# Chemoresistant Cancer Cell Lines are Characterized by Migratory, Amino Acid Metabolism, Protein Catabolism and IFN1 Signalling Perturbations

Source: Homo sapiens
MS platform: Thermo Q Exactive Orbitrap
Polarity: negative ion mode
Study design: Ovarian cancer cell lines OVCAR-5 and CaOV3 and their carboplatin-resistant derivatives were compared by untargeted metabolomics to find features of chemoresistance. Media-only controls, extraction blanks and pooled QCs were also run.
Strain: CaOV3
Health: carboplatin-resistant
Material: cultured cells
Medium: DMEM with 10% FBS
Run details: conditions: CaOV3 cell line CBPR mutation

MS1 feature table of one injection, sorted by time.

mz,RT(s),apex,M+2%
634.6237,1000,5.9e5,-
170.9698,1001,4.7e6,7
116.0714,1001,3.1e6,-
199.9083,1001,9.1e5,-
528.7424,1001,7.4e5,-
230.9124,1001,6.9e5,-
408.8379,1001,6.1e5,-
640.6827,1002,8.3e5,-
552.6773,1002,6.0e5,-
292.9077,1002,5.8e5,-
226.9361,1003,1.8e6,-
362.8594,1003,1.1e6,-
299.8644,1003,8.3e5,-
132.9992,1003,7.9e5,-
702.9580,1003,6.6e5,-
565.0464,1003,4.5e6,7
696.6236,1003,9.1e5,-
587.7071,1003,8.3e5,-
354.8272,1003,6.7e5,-
782.6664,1003,6.3e5,-
740.9141,1003,6.0e5,-
603.0023,1004,3.0e6,14
94.9803,1004,2.6e6,-
156.9132,1004,2.2e6,-
676.6393,1004,1.8e6,-
282.0197,1005,2.3e6,-
242.8946,1005,1.6e6,-
114.9359,1005,1.4e6,-
440.7699,1005,1.2e6,-
640.9574,1005,1.2e6,-
240.8564,1005,1.0e6,-
540.7265,1005,8.6e5,-
378.7689,1005,6.7e5,-
776.5955,1005,5.7e5,-
160.9630,1005,5.5e5,-
432.7363,1006,1.9e6,-
337.8203,1006,1.1e6,-
736.6412,1007,2.5e6,70
262.9028,1007,2.3e6,-
698.6857,1007,2.0e6,-
119.0014,1007,1.3e6,-
487.7502,1007,8.5e5,-
812.5535,1007,6.2e5,-
712.5969,1008,1.2e6,-
486.7508,1008,9.9e5,-
152.9593,1008,6.8e5,-
740.6404,1008,5.7e5,-
575.6852,1008,5.6e5,-
118.9574,1009,4.4e6,-
598.7299,1009,3.8e6,-
172.9256,1009,1.3e6,-
714.5950,1009,1.0e6,-
399.8203,1009,7.8e5,-
556.7054,1009,7.0e5,-
210.8814,1009,6.2e5,-
430.7382,1010,4.0e6,-
674.6404,1010,2.6e6,-
836.5987,1010,8.8e5,-
300.8590,1011,4.0e6,-
474.7274,1011,4.0e6,-
512.6829,1011,3.0e6,-
160.9352,1011,6.0e5,-
898.5975,1011,5.9e5,-
506.7283,1011,5.9e5,-
400.8151,1012,4.3e6,-
500.7718,1012,2.2e6,-
514.6816,1012,1.8e6,-
798.6424,1012,1.3e6,-
517.7517,1012,6.1e5,-
294.8250,1013,3.1e6,-
476.7263,1013,1.9e6,-
774.5966,1013,8.6e5,-
518.7507,1013,6.2e5,-
650.5972,1013,6.0e5,-
538.7273,1014,3.6e6,-
574.6837,1014,2.3e6,-
141.9734,1014,1.8e6,-
97.9835,1014,1.1e6,-
800.6406,1014,9.8e5,-
455.7518,1014,6.4e5,-
600.7284,1014,1.9e6,-
576.6826,1014,1.3e6,-
460.8170,1014,9.0e5,-
524.7076,1014,7.4e5,-
838.5966,1014,6.6e5,-
505.7297,1014,5.7e5,-
200.9028,1015,4.5e6,-
218.9133,1015,1.3e6,-
307.1506,1015,1.3e6,-
614.6377,1015,1.2e6,-
340.8130,1015,1.1e6,-
392.7831,1015,9.4e5,-
555.7071,1015,6.4e5,-
586.7084,1015,6.3e5,-
499.7760,1015,5.9e5,-
335.1567,1016,1.0e6,-
179.9292,1016,6.8e5,-
568.7295,1016,6.3e5,-
177.9311,1017,3.9e6,-
612.6394,1017,1.4e6,-
260.0229,1017,1.1e6,-
314.9818,1017,6.2e5,-
259.0150,1018,3.7e6,-
700.6842,1018,1.2e6,-
496.8844,1018,7.6e5,-
300.9836,1018,7.4e5,-
396.9273,1019,1.1e6,-
256.8699,1020,1.2e6,-
162.9534,1020,9.8e5,-
161.9521,1021,2.0e6,-
358.9714,1021,1.2e6,-
543.9430,1024,6.7e5,-
678.6367,1024,5.6e5,-
118.9636,1025,5.7e5,-
516.9096,1030,7.5e5,-
416.9502,1031,7.5e5,-
285.0723,1032,3.8e6,-
130.0325,1032,1.1e6,-
378.9942,1033,3.7e6,17
478.9508,1033,1.4e6,-
616.8639,1033,6.2e5,-
478.0875,1034,6.2e5,-
354.9234,1035,2.0e6,-
279.0119,1036,3.7e6,-
272.9779,1036,1.6e6,-
454.8791,1036,1.5e6,-
516.8764,1036,1.1e6,-
554.8334,1036,9.4e5,-
97.9835,1036,8.4e5,-
416.9233,1036,7.1e5,-
316.9676,1037,3.0e6,-
219.5622,1037,2.7e6,-
217.0116,1037,1.4e6,-
440.1316,1038,1.9e6,-
452.3311,1038,6.4e5,-
687.0550,1041,3.4e6,30
725.0107,1041,2.2e6,32
505.9872,1041,1.0e6,-
711.0118,1041,8.9e5,-
337.0236,1041,5.7e5,-
677.4953,1041,5.6e5,-
324.0462,1042,1.8e6,-
343.0229,1042,1.0e6,-
675.0545,1042,9.4e5,-
713.0099,1042,6.5e5,65
451.3278,1043,2.1e6,-
325.0457,1043,6.1e5,-
336.0248,1044,1.0e6,-
175.0356,1044,9.7e5,-
739.4960,1044,6.9e5,-
824.9674,1044,6.2e5,43
673.0568,1044,1.3e6,-
677.0528,1044,7.9e5,-
513.3282,1046,1.5e6,-
107.9338,1050,9.1e5,-
94.9803,1059,2.0e6,-
94.9803,1064,2.1e6,-
105.9356,1065,1.9e6,-
773.1960,1067,6.8e5,-
305.7626,1068,6.1e5,-
386.0946,1070,6.1e5,-
301.7667,1076,6.4e5,-
194.8682,1077,1.8e6,-
94.9803,1078,2.1e6,-
196.8664,1079,1.7e6,-
303.7647,1080,1.0e6,-
227.7931,1091,2.2e6,-
225.1604,1096,2.5e6,-
94.9803,1105,2.1e6,-
138.8598,1106,8.7e5,-
94.9803,1111,2.0e6,-
95.9855,1114,3.4e6,-
604.0685,1116,6.9e5,-
209.8274,1118,1.4e6,-
310.7326,1119,2.2e6,-
94.9803,1121,2.1e6,-
172.9167,1124,1.1e6,-
96.9598,1125,4.5e6,-
228.9751,1125,2.9e6,-
90.9711,1125,7.4e5,-
482.9600,1127,6.9e5,-
272.8270,1130,1.3e6,-
401.6628,1130,7.8e5,-
196.9160,1131,1.8e6,-
111.0085,1131,1.5e6,-
152.9262,1131,7.2e5,-
256.8531,1131,6.5e5,-
270.8388,1131,6.3e5,-
85.0290,1131,5.5e5,-
298.7603,1132,1.9e6,-
232.8829,1132,1.6e6,-
194.9271,1132,1.4e6,-
118.9417,1132,1.3e6,-
308.7940,1132,5.7e5,-
190.8822,1133,2.5e6,-
98.9556,1133,9.5e5,-
403.6607,1133,6.8e5,-
422.0866,1134,1.8e6,6
174.9079,1134,7.9e5,-
96.9694,1135,1.5e6,-
